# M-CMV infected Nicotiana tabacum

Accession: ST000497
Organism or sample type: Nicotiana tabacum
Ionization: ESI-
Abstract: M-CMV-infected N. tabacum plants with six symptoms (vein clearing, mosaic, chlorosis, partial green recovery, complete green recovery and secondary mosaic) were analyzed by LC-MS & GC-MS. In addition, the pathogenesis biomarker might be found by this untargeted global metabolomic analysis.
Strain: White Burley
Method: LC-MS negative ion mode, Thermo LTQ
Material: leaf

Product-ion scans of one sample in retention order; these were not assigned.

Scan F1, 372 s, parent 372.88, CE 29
329.36 (1)
331.40 (6)
341.28 (100)
342.24 (3)
345.42 (2)
353.31 (2)
354.40 (3)
355.37 (11)
356.43 (3)
359.36 (31)
360.57 (1)
370.40 (1)

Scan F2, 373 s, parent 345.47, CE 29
313.30 (100)
314.25 (24)
327.31 (1)
331.36 (29)
332.36 (7)

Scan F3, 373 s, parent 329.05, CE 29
211.15 (2)
225.19 (2)
229.11 (3)
241.07 (2)
255.36 (8)
256.86 (2)
270.35 (1)
284.12 (3)
285.16 (2)
286.15 (2)
294.36 (2)
296.27 (6)
297.27 (8)
310.24 (12)
311.25 (100)
312.35 (21)
313.55 (2)
329.36 (9)

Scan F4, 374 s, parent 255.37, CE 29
218.19 (1)
236.19 (1)
237.30 (11)
238.25 (3)
255.17 (100)

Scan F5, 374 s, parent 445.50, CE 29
190.93 (14)
192.11 (2)
295.29 (5)
296.28 (2)
313.22 (100)
314.30 (24)
331.26 (20)
332.34 (4)
415.45 (41)
416.41 (12)
427.37 (14)
428.46 (5)

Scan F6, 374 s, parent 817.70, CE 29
255.18 (2)
279.36 (2)
537.41 (100)
538.49 (24)
555.38 (2)
561.39 (65)
562.31 (16)
579.53 (1)

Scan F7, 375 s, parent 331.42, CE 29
313.30 (100)
314.25 (24)
331.35 (26)

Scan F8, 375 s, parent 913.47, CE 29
255.30 (6)
269.33 (1)
277.23 (27)
287.11 (6)
301.05 (4)
305.13 (6)
319.05 (2)
351.35 (1)
361.10 (3)
379.09 (93)
397.32 (59)
415.32 (8)
543.34 (3)
565.48 (2)
635.37 (100)
653.29 (35)
657.25 (96)
675.33 (36)

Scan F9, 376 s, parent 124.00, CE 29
59.82 (15)
61.78 (90)
79.61 (53)
90.73 (23)
91.85 (6)
94.98 (3)
103.91 (7)
104.86 (10)
108.87 (3)
123.82 (100)

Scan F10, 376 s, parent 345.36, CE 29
313.32 (100)
314.31 (23)
327.32 (1)
331.36 (27)
332.34 (8)

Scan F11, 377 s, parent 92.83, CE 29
91.85 (12)
92.76 (100)

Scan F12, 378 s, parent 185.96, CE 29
90.78 (17)
91.87 (27)
92.84 (24)
115.90 (16)
116.87 (15)
121.86 (13)
122.94 (17)
123.82 (34)
124.96 (28)
134.88 (14)
141.00 (13)
146.95 (53)
147.97 (54)
153.98 (12)
165.27 (14)
165.97 (50)
166.97 (100)
167.99 (51)

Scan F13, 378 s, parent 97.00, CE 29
52.72 (2)
96.62 (100)

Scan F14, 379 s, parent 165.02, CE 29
73.74 (25)
74.83 (18)
86.95 (14)
92.85 (31)
99.82 (18)
100.92 (30)
101.91 (30)
102.78 (14)
120.85 (100)
131.66 (18)
132.92 (41)
133.94 (16)
136.06 (40)
136.76 (92)
147.01 (93)
148.87 (77)
149.95 (14)
164.93 (45)

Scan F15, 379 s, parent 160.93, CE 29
58.74 (8)
70.81 (5)
72.79 (15)
88.83 (11)
96.77 (13)
98.78 (5)
100.29 (4)
100.91 (17)
102.76 (4)
112.83 (15)
114.94 (6)
116.10 (12)
116.87 (100)
130.04 (13)
130.74 (30)
132.89 (23)
142.80 (9)
160.98 (16)

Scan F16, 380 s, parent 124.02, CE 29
58.99 (2)
59.82 (4)
61.72 (100)
78.10 (2)
79.07 (9)
79.68 (70)
80.88 (1)
90.79 (7)
91.95 (2)
103.87 (5)
104.70 (10)
123.80 (57)

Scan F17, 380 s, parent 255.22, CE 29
159.20 (3)
165.09 (4)
170.81 (3)
192.95 (4)
195.06 (3)
206.88 (5)
208.12 (3)
210.35 (8)
211.16 (8)
212.05 (4)
226.25 (3)
227.31 (5)
228.48 (3)
235.87 (22)
237.04 (31)
238.22 (11)
240.83 (4)
255.28 (100)

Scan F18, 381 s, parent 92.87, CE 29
72.86 (1)
74.04 (1)
92.79 (100)

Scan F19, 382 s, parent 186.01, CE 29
90.71 (14)
91.69 (26)
92.84 (23)
115.92 (14)
116.85 (13)
121.85 (16)
122.88 (15)
123.94 (30)
124.94 (39)
134.78 (12)
141.04 (21)
145.97 (17)
147.03 (42)
147.94 (47)
148.85 (11)
165.92 (40)
167.02 (100)
167.95 (44)

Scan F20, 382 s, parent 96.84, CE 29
52.78 (2)
96.73 (100)

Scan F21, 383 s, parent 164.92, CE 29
73.80 (33)
74.81 (29)
86.73 (13)
92.84 (15)
100.89 (21)
101.97 (28)
104.94 (9)
120.02 (11)
121.00 (54)
131.88 (16)
132.81 (35)
135.21 (12)
135.91 (37)
136.95 (100)
146.85 (84)
147.97 (13)
148.85 (62)
165.05 (38)

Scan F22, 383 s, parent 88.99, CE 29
87.94 (28)
88.72 (100)

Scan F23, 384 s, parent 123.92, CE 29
59.75 (3)
61.76 (100)
78.23 (2)
79.67 (78)
90.63 (2)
91.77 (4)
92.79 (4)
94.86 (1)
103.96 (6)
104.87 (12)
105.93 (2)
123.88 (36)

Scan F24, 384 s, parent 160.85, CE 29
58.74 (7)
72.82 (19)
82.77 (8)
86.78 (6)
88.92 (12)
96.86 (6)
98.76 (5)
100.87 (27)
112.88 (20)
114.95 (10)
116.09 (9)
116.80 (100)
129.78 (6)
130.84 (47)
131.97 (6)
132.84 (46)
142.93 (12)
160.71 (25)

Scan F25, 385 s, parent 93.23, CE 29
92.81 (100)

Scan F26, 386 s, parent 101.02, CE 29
56.82 (1)
72.77 (1)
73.98 (1)
81.87 (2)
100.73 (100)

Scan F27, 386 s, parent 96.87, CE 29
52.71 (3)
96.69 (100)

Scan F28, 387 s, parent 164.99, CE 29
73.69 (16)
74.84 (17)
84.74 (7)
86.80 (7)
92.91 (14)
100.88 (18)
101.71 (60)
102.71 (12)
117.95 (11)
120.19 (10)
120.98 (26)
131.97 (11)
132.90 (24)
135.87 (25)
137.00 (100)
146.87 (39)
148.86 (52)
164.88 (20)

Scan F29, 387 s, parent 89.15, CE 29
87.96 (12)
88.81 (100)

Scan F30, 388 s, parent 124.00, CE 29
59.80 (2)
61.66 (100)
78.30 (3)
78.95 (2)
79.69 (79)
90.73 (1)
91.87 (6)
92.83 (4)
103.72 (7)
104.71 (18)
105.80 (2)
123.78 (29)

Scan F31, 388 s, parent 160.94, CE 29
58.74 (7)
70.93 (6)
72.75 (22)
82.74 (9)
84.80 (7)
88.77 (11)
96.82 (8)
100.81 (35)
112.90 (22)
114.91 (7)
116.75 (100)
128.89 (5)
130.00 (9)
130.82 (41)
132.05 (9)
132.95 (36)
142.83 (12)
160.92 (13)

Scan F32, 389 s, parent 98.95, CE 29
54.61 (3)
98.86 (100)

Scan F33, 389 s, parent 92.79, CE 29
72.99 (1)
92.78 (100)

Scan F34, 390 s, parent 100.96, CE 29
81.78 (2)
100.83 (100)

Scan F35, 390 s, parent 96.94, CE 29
52.74 (2)
96.68 (100)

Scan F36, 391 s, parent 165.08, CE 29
73.83 (18)
74.80 (21)
75.80 (8)
92.74 (10)
100.84 (20)
101.81 (100)
102.86 (16)
120.84 (40)
132.01 (11)
132.95 (23)
134.01 (11)
135.71 (21)
136.88 (96)
146.95 (42)
147.99 (9)
148.99 (46)
149.89 (9)
164.97 (19)

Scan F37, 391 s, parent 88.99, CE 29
88.30 (46)
88.91 (100)

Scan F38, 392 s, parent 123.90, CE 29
59.71 (2)
60.68 (2)
61.67 (100)
77.99 (1)
79.59 (81)
91.19 (1)
91.84 (4)
92.91 (3)
103.77 (5)
104.80 (15)
105.74 (3)
123.84 (24)

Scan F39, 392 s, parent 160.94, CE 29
58.73 (15)
72.81 (21)
82.80 (15)
86.78 (9)
88.83 (16)
96.81 (14)
100.73 (100)
112.89 (29)
114.84 (12)
116.21 (23)
116.91 (97)
124.89 (7)
128.82 (5)
130.85 (73)
132.33 (15)
132.98 (39)
142.87 (21)
160.92 (24)

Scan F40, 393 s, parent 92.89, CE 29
72.81 (1)
73.89 (1)
92.89 (100)

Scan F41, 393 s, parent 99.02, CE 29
54.66 (4)
98.77 (100)

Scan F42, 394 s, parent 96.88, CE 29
52.77 (2)
96.70 (100)

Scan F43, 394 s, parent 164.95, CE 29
60.81 (9)
73.75 (16)
74.75 (19)
75.72 (12)
86.64 (9)
92.81 (9)
100.92 (21)
101.95 (99)
102.85 (24)
120.93 (34)
131.76 (12)
132.84 (20)
135.98 (32)
136.83 (100)
147.08 (44)
148.74 (49)
149.89 (9)
164.89 (27)

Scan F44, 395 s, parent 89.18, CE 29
58.95 (1)
88.78 (100)

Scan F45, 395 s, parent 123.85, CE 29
59.90 (3)
61.69 (100)
77.63 (2)
79.05 (11)
79.73 (68)
90.80 (1)
91.85 (3)
92.85 (3)
103.84 (5)
104.92 (16)
105.88 (2)
123.92 (26)

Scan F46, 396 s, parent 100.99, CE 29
70.89 (1)
72.83 (1)
81.87 (3)
100.81 (100)

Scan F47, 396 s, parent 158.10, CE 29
112.80 (2)
129.02 (1)
138.94 (1)
139.92 (1)
158.05 (100)

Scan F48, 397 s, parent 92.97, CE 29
61.96 (1)
70.95 (1)
92.74 (100)

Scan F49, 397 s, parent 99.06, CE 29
54.57 (4)
80.93 (1)
98.78 (100)

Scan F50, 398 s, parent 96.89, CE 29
52.74 (2)
96.80 (100)

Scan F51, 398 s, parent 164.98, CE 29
73.82 (24)
74.96 (24)
92.84 (9)
101.04 (13)
101.90 (100)
102.84 (22)
118.11 (10)
119.97 (7)
120.93 (29)
131.70 (13)
132.93 (18)
134.88 (8)
135.86 (33)
136.89 (87)
147.07 (28)
148.74 (49)
149.93 (9)
164.93 (31)

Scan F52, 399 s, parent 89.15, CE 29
70.90 (100)

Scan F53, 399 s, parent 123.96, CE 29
59.84 (2)
61.72 (100)
78.28 (1)
79.64 (75)
91.81 (3)
92.78 (2)
103.86 (4)
104.92 (9)
105.85 (3)
123.82 (22)

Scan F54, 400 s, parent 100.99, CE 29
58.99 (1)
74.04 (1)
81.78 (2)
82.87 (1)
100.83 (100)

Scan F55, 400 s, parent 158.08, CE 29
111.98 (1)
112.90 (2)
128.93 (1)
138.99 (1)
140.17 (1)
157.99 (100)

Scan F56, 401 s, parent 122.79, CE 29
58.93 (3)
59.78 (3)
77.77 (3)
79.89 (1)
103.90 (6)
104.89 (9)
105.89 (1)
122.88 (100)

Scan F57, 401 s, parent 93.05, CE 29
73.90 (1)
92.84 (100)

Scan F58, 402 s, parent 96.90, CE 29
52.71 (3)
96.80 (100)

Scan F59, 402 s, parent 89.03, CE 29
74.89 (1)
88.71 (100)

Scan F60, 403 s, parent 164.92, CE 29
73.84 (15)
74.97 (22)
75.87 (10)
92.87 (7)
100.96 (18)
101.81 (100)
102.70 (25)
117.96 (9)
120.85 (27)
131.88 (13)
132.91 (29)
133.93 (8)
135.04 (8)
135.88 (21)
136.93 (92)
147.01 (33)
148.88 (47)
164.95 (24)

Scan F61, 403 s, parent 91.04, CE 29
58.07 (1)
90.69 (100)

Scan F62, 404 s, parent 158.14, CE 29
112.86 (1)
113.94 (1)
138.97 (2)
158.02 (100)

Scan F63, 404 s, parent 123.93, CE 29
59.91 (1)
61.74 (100)
79.55 (84)
91.76 (3)
92.81 (2)
103.90 (4)
104.92 (12)
105.85 (2)
123.94 (28)

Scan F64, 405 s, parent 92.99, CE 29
58.95 (1)
72.78 (1)
92.83 (100)

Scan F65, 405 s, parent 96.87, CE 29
52.75 (3)
96.82 (100)

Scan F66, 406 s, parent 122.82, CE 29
58.77 (4)
59.83 (3)
77.59 (7)
78.89 (3)
92.94 (1)
103.95 (4)
104.95 (4)
122.90 (100)

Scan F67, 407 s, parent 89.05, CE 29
87.83 (10)
88.67 (100)

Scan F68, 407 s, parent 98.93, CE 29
54.77 (3)
98.65 (100)

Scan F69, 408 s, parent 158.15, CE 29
98.89 (1)
112.78 (2)
114.00 (1)
128.84 (1)
138.98 (2)
141.00 (1)
158.00 (100)

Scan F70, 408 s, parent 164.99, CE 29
60.70 (6)
73.76 (23)
74.82 (15)
75.70 (7)
92.82 (13)
100.93 (9)
101.80 (100)
102.84 (16)
103.91 (7)
119.83 (7)
120.85 (25)
131.95 (7)
132.90 (21)
135.96 (18)
136.96 (53)
146.88 (24)
148.85 (46)
164.87 (15)

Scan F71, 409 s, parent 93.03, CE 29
60.75 (1)
92.77 (100)

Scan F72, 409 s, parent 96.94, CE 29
52.70 (3)
96.71 (100)

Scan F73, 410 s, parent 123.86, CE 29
59.79 (1)
61.71 (100)
79.59 (69)
91.91 (4)
103.78 (5)
104.92 (9)
105.75 (2)
123.85 (26)

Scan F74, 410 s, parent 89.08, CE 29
70.96 (1)
88.77 (100)
